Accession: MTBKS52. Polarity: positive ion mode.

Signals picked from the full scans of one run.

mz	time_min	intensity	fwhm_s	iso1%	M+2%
147.045	1.70	8.2e0	3	-	-
158.966	1.71	4.9e1	5	-	-
182.085	1.72	1.3e1	4	-	-
514.126	1.72	1.2e1	6	-	-
117.937	1.73	1.4e1	14	-	-
322.577	1.73	1.7e1	6	-	-
185.007	1.73	6.3e0	4	-	-
166.057	1.74	2.5e1	6	-	-
121.068	1.76	1.6e1	5	-	-
135.941	1.76	1.0e1	4	-	-
102.094	1.76	8.1e0	7	-	-
241.880	1.76	5.6e0	6	-	-
107.949	1.78	9.1e0	4	-	-
104.108	1.79	8.5e0	7	-	-
144.957	1.79	5.1e0	2	-	-
143.959	1.81	1.4e1	4	-	-
290.568	1.82	1.8e1	4	-	-
314.078	1.82	1.1e1	5	-	-
385.079	1.83	3.7e1	4	-	-
323.085	1.84	4.2e1	5	32	-
157.998	1.84	1.7e1	3	-	-
130.005	1.84	7.1e0	4	-	-
101.966	1.84	5.1e0	4	-	-
158.962	1.84	4.4e1	10	-	-
189.039	1.84	9.2e0	5	-	-
128.953	1.86	2.7e1	6	-	-
283.123	1.86	1.0e1	3	-	-
135.946	1.86	8.9e0	2	-	-
538.121	1.88	3.2e1	9	-	-
666.056	1.88	2.8e1	5	-	-
145.013	1.88	1.5e1	5	-	-
381.090	1.88	9.3e0	6	-	-
166.060	1.89	5.1e1	2	-	-
119.049	1.89	4.5e1	4	-	-
298.566	1.89	3.4e1	4	-	-
213.120	1.89	1.1e1	3	-	-
219.135	1.89	2.3e1	4	-	-
152.056	1.90	5.0e1	3	-	-
275.018	1.90	1.4e1	2	-	-
171.995	1.92	9.1e0	4	-	-
241.152	1.93	4.6e1	14	-	-
170.046	1.94	4.6e1	4	-	-
102.089	1.94	1.1e1	4	-	-
128.950	1.95	3.1e1	6	-	-
169.014	1.95	2.5e1	4	-	-
112.048	1.95	5.1e0	6	-	-
102.093	1.95	1.1e1	3	-	-
115.964	1.96	6.7e0	2	-	-
143.962	1.99	1.1e1	5	-	-
137.060	2.00	2.1e1	4	-	-
102.014	2.00	7.5e0	6	-	-
210.928	2.00	6.1e0	3	-	-
115.968	2.00	6.1e0	4	-	-
184.995	2.01	7.1e0	5	-	-
102.089	2.02	8.1e0	3	-	-
116.067	2.03	1.5e1	4	-	-
175.047	2.03	7.1e0	2	-	-
330.172	2.03	6.1e0	3	-	-
288.200	2.05	2.1e1	6	-	-
102.091	2.07	1.0e1	12	-	-
145.931	2.08	1.4e1	5	-	-
158.003	2.09	1.8e1	7	-	-
154.982	2.09	8.2e0	5	-	-
113.964	2.11	5.0e1	21	-	-
186.959	2.11	2.9e1	4	-	-
102.012	2.12	1.0e1	3	-	-
104.106	2.12	5.4e0	3	-	-
246.153	2.13	1.1e1	4	-	-
130.049	2.13	6.1e0	8	-	-
155.009	2.15	6.1e0	4	-	-
156.964	2.16	7.6e0	3	-	-
128.954	2.16	3.1e1	13	-	-
111.026	2.17	1.9e1	5	-	-
307.090	2.17	1.0e1	3	-	-
129.099	2.17	6.1e0	4	-	-
128.949	2.18	3.6e1	6	-	-
145.927	2.18	1.3e1	6	-	-
172.004	2.19	7.1e0	3	-	-
111.021	2.22	1.8e1	4	-	-
102.095	2.22	1.2e1	8	-	-
139.967	2.22	9.1e0	6	-	-
158.002	2.24	2.3e1	6	-	-
143.963	2.24	8.9e0	5	-	-
130.008	2.25	1.2e1	5	-	-
132.101	2.26	7.1e0	5	-	-
203.142	2.27	4.1e1	3	-	-
102.091	2.28	1.0e1	4	-	-
296.125	2.29	1.5e1	3	-	-
322.080	2.33	7.1e0	4	-	-
158.001	2.34	1.8e1	5	-	-
102.092	2.36	1.0e1	3	-	-
113.966	2.37	4.7e1	4	-	-
128.951	2.39	3.9e1	16	-	-
130.005	2.39	1.0e1	5	-	-
171.996	2.41	8.1e0	5	-	-
186.955	2.43	2.6e1	8	-	-
145.929	2.43	1.6e1	12	-	-
115.970	2.44	6.1e0	4	-	-
130.008	2.44	1.5e1	2	-	-
128.953	2.45	3.9e1	8	-	-
